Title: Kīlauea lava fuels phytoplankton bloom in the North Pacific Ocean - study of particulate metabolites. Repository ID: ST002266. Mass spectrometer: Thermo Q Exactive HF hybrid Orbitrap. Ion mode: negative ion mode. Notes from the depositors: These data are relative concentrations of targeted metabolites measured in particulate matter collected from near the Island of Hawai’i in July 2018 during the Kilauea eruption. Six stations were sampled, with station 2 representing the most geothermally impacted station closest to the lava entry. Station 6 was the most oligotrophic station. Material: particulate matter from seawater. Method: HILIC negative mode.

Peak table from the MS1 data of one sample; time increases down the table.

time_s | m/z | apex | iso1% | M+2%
794 | 228.9274 | 6.3e4 | - | -
794 | 312.8973 | 6.3e4 | - | -
795 | 218.9698 | 6.9e4 | - | -
796 | 83.0240 | 2.7e5 | - | -
796 | 157.0116 | 7.5e4 | - | -
797 | 75.0076 | 1.5e5 | - | -
797 | 138.0187 | 7.5e4 | - | -
798 | 179.0556 | 2.1e5 | - | -
798 | 176.9563 | 1.7e5 | - | -
798 | 161.0449 | 1.2e5 | - | -
798 | 333.0599 | 1.1e5 | - | -
798 | 219.0362 | 6.3e4 | - | -
799 | 160.9786 | 2.6e5 | - | -
799 | 228.0701 | 1.2e5 | - | -
800 | 60.9566 | 2.2e5 | - | -
800 | 164.9388 | 9.1e4 | - | -
804 | 270.0662 | 1.1e5 | - | -
804 | 250.9631 | 9.1e4 | - | -
806 | 60.9741 | 1.3e5 | - | -
806 | 103.0390 | 7.3e4 | - | -
806 | 85.0284 | 6.8e4 | - | -
806 | 129.0548 | 6.7e4 | - | -
806 | 84.0079 | 6.6e4 | - | -
807 | 157.0003 | 5.1e4 | - | -
809 | 109.0397 | 2.7e5 | - | -
809 | 91.0290 | 1.7e5 | - | -
810 | 130.9827 | 9.4e4 | - | -
810 | 250.9225 | 6.9e4 | - | -
811 | 206.1629 | 7.6e4 | - | -
812 | 63.9995 | 1.0e5 | - | -
812 | 117.0183 | 6.7e4 | - | -
813 | 138.0188 | 7.9e4 | - | -
814 | 60.9793 | 1.2e5 | - | -
814 | 162.9762 | 8.7e4 | - | -
814 | 98.0236 | 7.9e4 | - | -
815 | 61.0170 | 2.8e5 | - | -
815 | 284.2683 | 6.6e4 | - | -
815 | 103.0390 | 9.8e4 | - | -
815 | 60.9791 | 9.5e4 | - | -
815 | 193.9728 | 5.9e4 | - | -
816 | 233.1544 | 6.9e4 | - | -
817 | 115.0026 | 6.7e4 | - | -
818 | 181.0138 | 8.1e4 | - | -
819 | 61.0022 | 2.4e5 | - | -
819 | 61.0091 | 1.5e5 | - | -
819 | 60.9740 | 1.2e5 | - | -
819 | 101.0233 | 7.6e4 | - | -
819 | 98.9649 | 6.5e4 | - | -
819 | 212.8727 | 6.5e4 | - | -
820 | 60.9474 | 1.1e5 | - | -
820 | 263.9124 | 8.6e4 | - | -
820 | 318.8868 | 8.4e4 | - | -
821 | 107.0352 | 2.9e5 | - | -
821 | 157.1227 | 2.3e5 | - | -
821 | 170.9963 | 7.3e4 | - | -
821 | 117.9277 | 6.1e4 | - | -
822 | 264.9433 | 1.3e5 | - | -
823 | 109.0397 | 1.7e5 | - | -
823 | 284.2681 | 8.5e4 | - | -
823 | 171.0057 | 7.3e4 | - | -
825 | 103.9885 | 1.3e5 | - | -
825 | 115.0391 | 1.3e5 | - | -
825 | 98.9655 | 7.8e4 | - | -
825 | 328.9063 | 6.7e4 | - | -
825 | 138.0188 | 6.3e4 | - | -
826 | 61.0041 | 1.2e5 | - | -
826 | 193.9728 | 7.8e4 | - | -
827 | 135.9818 | 1.1e5 | - | -
827 | 115.0026 | 7.2e4 | - | -
827 | 103.0026 | 1.8e5 | - | -
828 | 61.0269 | 1.8e5 | - | -
828 | 149.9619 | 1.4e5 | - | -
829 | 85.0284 | 7.9e4 | - | -
829 | 311.3987 | 7.7e4 | - | -
830 | 60.9668 | 1.7e5 | - | -
831 | 60.8695 | 3.0e5 | - | -
831 | 61.0170 | 2.8e5 | - | -
831 | 89.0232 | 8.8e4 | - | -
832 | 214.8325 | 1.4e5 | - | -
833 | 94.9631 | 1.3e5 | - | -
833 | 61.0097 | 1.2e5 | - | -
833 | 198.9676 | 9.0e4 | - | -
834 | 61.0268 | 1.9e5 | - | -
834 | 84.0079 | 5.5e4 | - | -
835 | 60.9796 | 1.2e5 | - | -
835 | 61.0043 | 1.0e5 | - | -
835 | 256.2365 | 8.4e4 | - | -
835 | 199.1700 | 7.5e4 | - | -
836 | 60.9737 | 1.1e5 | - | -
837 | 60.9786 | 8.4e4 | - | -
837 | 107.9332 | 7.3e4 | - | -
838 | 132.0558 | 1.8e5 | - | -
838 | 117.0183 | 6.2e4 | - | -
839 | 161.9794 | 5.3e4 | - | -
840 | 145.0511 | 2.6e5 | - | -
841 | 311.8978 | 9.3e4 | - | -
841 | 312.3981 | 7.5e4 | - | -
842 | 562.8750 | 1.1e5 | - | -
843 | 118.9652 | 1.6e5 | - | -
843 | 76.9968 | 5.5e4 | - | -
844 | 194.9054 | 2.8e5 | - | -
844 | 140.9647 | 1.2e5 | - | -
846 | 61.0100 | 1.2e5 | - | -
846 | 218.9697 | 9.1e4 | - | -
847 | 114.9352 | 3.4e5 | - | -
848 | 60.9796 | 1.5e5 | - | -
849 | 250.9225 | 7.7e4 | - | -
849 | 311.8975 | 6.5e4 | - | -
850 | 157.9972 | 7.0e4 | - | -
850 | 60.8694 | 3.2e5 | - | -
850 | 161.9793 | 7.1e4 | - | -
851 | 60.9570 | 1.5e5 | - | -
852 | 61.0021 | 3.4e5 | - | -
852 | 61.0271 | 1.8e5 | - | -
852 | 60.9672 | 1.7e5 | - | -
852 | 61.0093 | 1.1e5 | - | -
853 | 61.0359 | 1.3e5 | - | -
853 | 129.0911 | 9.8e4 | - | -
854 | 150.9586 | 1.8e5 | - | -
854 | 138.0188 | 9.4e4 | - | -
854 | 162.9762 | 8.2e4 | - | -
855 | 148.1123 | 6.3e4 | - | -
856 | 83.0239 | 3.4e5 | - | -
856 | 109.0397 | 2.4e5 | - | -
856 | 60.9742 | 1.3e5 | - | -
857 | 61.0037 | 1.3e5 | - | -
857 | 270.0662 | 9.4e4 | - | -
857 | 117.0184 | 6.0e4 | - | -
857 | 211.2818 | 5.4e4 | - | -
860 | 193.9728 | 5.6e4 | - | -
861 | 310.8983 | 6.3e4 | - | -
861 | 91.0290 | 1.6e5 | - | -
862 | 223.0458 | 1.4e5 | - | -
862 | 207.9531 | 1.3e5 | - | -
862 | 157.0002 | 7.5e4 | - | -
863 | 348.8811 | 9.0e4 | - | -
863 | 228.9272 | 7.1e4 | - | -
864 | 60.9742 | 1.1e5 | - | -
864 | 355.8823 | 9.4e4 | - | -
864 | 117.9277 | 5.1e4 | - | -
865 | 227.7369 | 1.3e5 | - | -
866 | 61.0269 | 1.8e5 | - | -
866 | 391.8650 | 4.7e4 | - | -
867 | 61.0169 | 3.3e5 | - | -
867 | 218.9696 | 8.9e4 | - | -
867 | 562.8746 | 8.9e4 | - | -
868 | 61.0359 | 1.6e5 | - | -
869 | 149.0084 | 1.5e5 | - | -
869 | 130.9827 | 9.2e4 | - | -
870 | 103.9884 | 1.3e5 | - | -
871 | 109.0397 | 2.6e5 | - | -
873 | 125.8991 | 2.8e5 | - | -
873 | 60.9567 | 2.0e5 | - | -
873 | 91.0290 | 1.4e5 | - | -
873 | 162.9760 | 1.2e5 | - | -
873 | 190.9183 | 1.1e5 | - | -
873 | 133.0173 | 1.0e5 | - | -
873 | 82.0287 | 1.1e5 | - | -
873 | 101.0233 | 8.3e4 | - | -
874 | 135.9818 | 8.7e4 | - | -
874 | 107.9331 | 8.2e4 | - | -
876 | 164.9388 | 1.0e5 | - | -
876 | 85.0284 | 8.0e4 | - | -
877 | 171.1384 | 9.8e4 | - | -
877 | 328.9059 | 8.5e4 | - | -
880 | 210.9078 | 2.6e5 | - | -
880 | 105.9349 | 2.3e5 | - | -
881 | 61.0272 | 2.8e5 | - | -
881 | 61.0169 | 2.7e5 | - | -
882 | 83.0239 | 2.7e5 | - | -
883 | 115.0754 | 2.7e5 | - | -
883 | 550.7441 | 3.3e5 | - | -
884 | 116.9334 | 2.4e5 | - | -
886 | 178.9121 | 3.1e5 | - | -
886 | 428.8093 | 3.0e5 | - | -
887 | 560.8766 | 3.1e5 | - | -
889 | 450.7795 | 3.1e5 | - | -
891 | 80.9157 | 2.3e5 | - | -
893 | 435.8019 | 3.2e5 | - | -
894 | 352.8117 | 3.2e5 | - | -
894 | 434.8154 | 3.0e5 | - | -
894 | 96.9831 | 2.4e5 | - | -
894 | 264.8996 | 2.2e5 | - | -
894 | 338.8309 | 3.2e5 | - | -
894 | 61.0169 | 2.7e5 | - | -
894 | 337.8348 | 2.2e5 | - | -
894 | 96.9093 | 1.8e5 | - | -
895 | 176.9326 | 1.7e5 | - | -
896 | 125.8989 | 3.1e5 | - | -
900 | 116.9334 | 2.7e5 | - | -
900 | 443.7890 | 1.4e5 | - | -
901 | 196.8848 | 2.5e5 | - | -
901 | 257.8777 | 1.5e5 | - | -
902 | 154.9127 | 1.7e5 | - | -
902 | 258.8746 | 1.6e5 | - | -
904 | 109.0398 | 3.0e5 | - | -
904 | 60.9474 | 2.0e5 | - | -
905 | 61.0269 | 2.4e5 | - | -
905 | 227.7399 | 1.6e5 | - | -
906 | 283.2646 | 3.1e5 | - | -
906 | 138.9839 | 2.0e5 | - | -
906 | 87.0440 | 1.9e5 | - | -
906 | 95.9791 | 1.4e5 | - | -
907 | 61.0359 | 1.8e5 | - | -
907 | 60.9667 | 1.5e5 | - | -
907 | 326.8481 | 1.4e5 | - | -
907 | 393.8075 | 1.2e5 | - | -
907 | 212.8344 | 1.1e5 | - | -
908 | 325.8496 | 1.5e5 | - | -
908 | 287.8505 | 9.3e4 | - | -
909 | 125.8991 | 2.9e5 | - | -
909 | 154.9649 | 1.4e5 | - | -
909 | 89.0232 | 9.6e4 | - | -
909 | 127.8963 | 1.3e5 | - | -
910 | 196.9277 | 1.3e5 | - | -
911 | 346.8723 | 3.0e5 | - | -
911 | 133.0174 | 1.1e5 | - | -
912 | 164.9383 | 7.3e4 | - | -
912 | 154.9126 | 5.4e4 | - | -
913 | 87.0076 | 8.8e4 | - | -
914 | 268.8990 | 1.2e5 | - | -
914 | 190.9183 | 8.0e4 | - | -
915 | 350.8677 | 6.6e4 | - | -
916 | 194.9307 | 2.9e5 | - | -
916 | 140.9647 | 8.4e4 | - | -
916 | 149.0084 | 7.0e4 | - | -
916 | 111.0189 | 6.2e4 | - | -
917 | 166.0537 | 3.2e5 | - | -
917 | 120.0558 | 1.0e5 | - | -
918 | 348.8700 | 2.4e5 | - | -
918 | 61.0171 | 1.5e5 | - | -
918 | 237.1247 | 1.0e5 | - | -
918 | 138.9134 | 5.1e4 | - | -
921 | 328.9061 | 6.1e4 | - | -
921 | 253.9221 | 5.6e4 | - | -
922 | 222.9089 | 7.3e4 | - | -
923 | 117.0183 | 1.2e5 | - | -
923 | 254.9189 | 7.9e4 | - | -
923 | 103.0390 | 6.9e4 | - | -
924 | 270.0662 | 8.3e4 | - | -
925 | 61.0271 | 1.9e5 | - | -
925 | 252.9213 | 1.8e5 | - | -
925 | 121.0509 | 6.2e4 | - | -
926 | 60.8694 | 3.3e5 | - | -
926 | 60.9791 | 1.4e5 | - | -
926 | 85.0284 | 6.0e4 | - | -
927 | 118.0402 | 1.1e5 | - | -
927 | 214.8324 | 9.3e4 | - | -
928 | 162.9762 | 6.0e4 | - | -
929 | 60.9669 | 1.4e5 | - | -
929 | 227.7362 | 9.8e4 | - | -
930 | 228.0702 | 8.8e4 | - | -
930 | 136.9786 | 4.9e4 | - | -
931 | 132.0558 | 2.6e5 | - | -
931 | 61.0265 | 1.6e5 | - | -
931 | 91.0290 | 1.3e5 | - | -
932 | 328.9060 | 6.4e4 | - | -
933 | 210.9721 | 1.4e5 | - | -
933 | 256.2366 | 7.3e4 | - | -
934 | 111.0189 | 8.6e4 | - | -
934 | 207.9530 | 7.9e4 | - | -
935 | 128.9671 | 1.9e5 | - | -
935 | 60.9670 | 1.2e5 | - | -
935 | 212.8726 | 6.7e4 | - | -
935 | 206.1630 | 5.9e4 | - | -
936 | 145.0511 | 2.3e5 | - | -
936 | 92.0243 | 1.3e5 | - | -
936 | 186.9581 | 5.8e4 | - | -
937 | 88.9869 | 2.5e5 | - | -
938 | 138.0187 | 5.8e4 | - | -
938 | 270.0662 | 5.6e4 | - | -
940 | 125.8991 | 2.8e5 | - | -
940 | 117.0397 | 1.5e5 | - | -
940 | 85.0284 | 6.7e4 | - | -
940 | 103.0389 | 4.8e4 | - | -
943 | 213.0737 | 3.1e5 | - | -
944 | 227.7360 | 1.3e5 | - | -
946 | 212.8727 | 5.5e4 | - | -
947 | 214.0812 | 2.6e5 | - | -
947 | 227.7388 | 1.2e5 | - | -
949 | 61.0102 | 1.0e5 | - | -
951 | 60.9739 | 1.4e5 | - | -
951 | 61.0170 | 1.2e5 | - | -
953 | 162.8928 | 1.8e5 | - | -
953 | 158.8924 | 1.2e5 | - | -
953 | 159.8932 | 1.1e5 | - | -
953 | 165.0187 | 8.7e4 | - | -
954 | 237.8714 | 2.4e5 | - | -
954 | 109.0397 | 1.8e5 | - | -
954 | 162.9761 | 7.3e4 | - | -
956 | 148.1123 | 6.1e4 | - | -
957 | 238.8702 | 3.3e5 | - | -
957 | 242.8732 | 1.8e5 | - | -
957 | 227.7351 | 1.2e5 | - | -
957 | 63.9996 | 8.7e4 | - | -
957 | 256.2365 | 7.4e4 | - | -
958 | 60.8694 | 2.6e5 | - | -
958 | 234.8722 | 2.4e5 | - | -
958 | 61.0270 | 2.0e5 | - | -
958 | 160.8920 | 1.4e5 | - | -
958 | 156.8941 | 1.0e5 | - | -
958 | 284.2684 | 6.2e4 | - | -
959 | 161.8934 | 6.7e4 | - | -
961 | 236.8705 | 1.5e5 | - | -
963 | 239.8713 | 1.5e5 | - | -
964 | 61.0170 | 1.7e5 | - | -
964 | 60.9668 | 1.3e5 | - | -
964 | 61.0362 | 1.0e5 | - | -
964 | 103.0389 | 7.4e4 | - | -
964 | 157.0115 | 5.8e4 | - | -
964 | 212.8343 | 6.2e4 | - | -
966 | 237.1247 | 1.2e5 | - | -
967 | 134.8937 | 1.1e5 | - | -
967 | 270.0662 | 7.6e4 | - | -
967 | 92.9588 | 6.9e4 | - | -
968 | 60.9783 | 8.9e4 | - | -
968 | 230.9554 | 5.0e4 | - | -
969 | 165.0187 | 9.6e4 | - | -
969 | 193.9729 | 6.8e4 | - | -
970 | 228.0702 | 8.7e4 | - | -
970 | 85.0283 | 5.4e4 | - | -
973 | 61.0271 | 1.9e5 | - | -
973 | 134.9597 | 1.1e5 | - | -
973 | 61.0359 | 1.0e5 | - | -
973 | 256.2365 | 7.8e4 | - | -
973 | 112.9846 | 7.2e4 | - | -
973 | 117.0183 | 6.8e4 | - | -
974 | 118.9259 | 1.9e5 | - | -
975 | 60.8694 | 3.3e5 | - | -
975 | 270.0664 | 6.8e4 | - | -
976 | 61.0094 | 1.2e5 | - | -
976 | 227.7400 | 1.6e5 | - | -
977 | 91.0290 | 2.8e5 | - | -
977 | 132.0558 | 2.8e5 | - | -
977 | 81.0446 | 1.3e5 | - | -
977 | 96.9764 | 9.0e4 | - | -
977 | 172.9762 | 6.0e4 | - | -
978 | 311.8984 | 6.5e4 | - | -
979 | 61.0102 | 1.1e5 | - | -
980 | 155.9996 | 1.8e5 | - | -
983 | 143.9148 | 2.0e5 | - | -
983 | 118.9317 | 5.5e4 | - | -
984 | 60.9749 | 1.3e5 | - | -
985 | 316.8906 | 9.0e4 | - | -
987 | 227.7356 | 1.3e5 | - | -
987 | 135.9818 | 8.8e4 | - | -
987 | 263.9121 | 8.4e4 | - | -
988 | 60.9671 | 1.4e5 | - | -
988 | 63.9996 | 1.2e5 | - | -
990 | 162.9760 | 8.8e4 | - | -
991 | 346.8723 | 6.7e4 | - | -
992 | 114.9330 | 2.9e5 | - | -
992 | 129.0912 | 1.2e5 | - | -
992 | 161.9794 | 8.7e4 | - | -
993 | 103.9885 | 1.7e5 | - | -
993 | 89.0233 | 7.8e4 | - | -
994 | 127.8963 | 7.6e4 | - | -
995 | 60.9770 | 9.2e4 | - | -
996 | 61.0100 | 1.1e5 | - | -
996 | 250.9225 | 6.2e4 | - | -
996 | 117.0183 | 5.0e4 | - | -
997 | 61.0360 | 1.5e5 | - | -
997 | 60.9474 | 1.4e5 | - | -
997 | 312.8973 | 6.7e4 | - | -
997 | 218.9698 | 6.4e4 | - | -
998 | 61.0274 | 1.5e5 | - | -
998 | 61.0045 | 1.3e5 | - | -
999 | 195.9055 | 1.6e5 | - | -
1000 | 130.9827 | 1.2e5 | - | -
1000 | 270.0662 | 8.7e4 | - | -
1000 | 264.4125 | 6.8e4 | - | -
1000 | 211.2817 | 6.0e4 | - | -
1000 | 311.8978 | 7.6e4 | - | -
1000 | 148.1123 | 6.3e4 | - | -
1001 | 60.9669 | 1.1e5 | - | -
1001 | 199.1700 | 8.7e4 | - | -
1001 | 138.0187 | 7.3e4 | - | -
1002 | 362.8711 | 7.5e4 | - | -
1003 | 98.0236 | 8.8e4 | - | -
1004 | 212.8725 | 6.3e4 | - | -
1005 | 92.9588 | 5.0e4 | - | -
1006 | 224.8772 | 5.4e4 | - | -
1006 | 111.9363 | 5.3e4 | - | -
1007 | 63.9996 | 8.1e4 | - | -
1009 | 61.0270 | 2.0e5 | - | -
1009 | 256.2366 | 9.5e4 | - | -
1010 | 135.9817 | 5.5e4 | - | -
1011 | 316.8910 | 8.0e4 | - | -
1012 | 171.1384 | 1.2e5 | - | -
1012 | 165.0187 | 6.6e4 | - | -
1012 | 284.2681 | 5.9e4 | - | -
1013 | 109.9410 | 1.3e5 | - | -
1013 | 263.9121 | 1.1e5 | - | -
1013 | 89.0233 | 6.8e4 | - | -
1013 | 211.2816 | 6.1e4 | - | -
1014 | 61.0270 | 2.1e5 | - | -
1014 | 60.9737 | 1.4e5 | - | -
1015 | 240.8708 | 1.0e5 | - | -
1017 | 61.0025 | 2.9e5 | - | -
1017 | 109.0397 | 2.5e5 | - | -
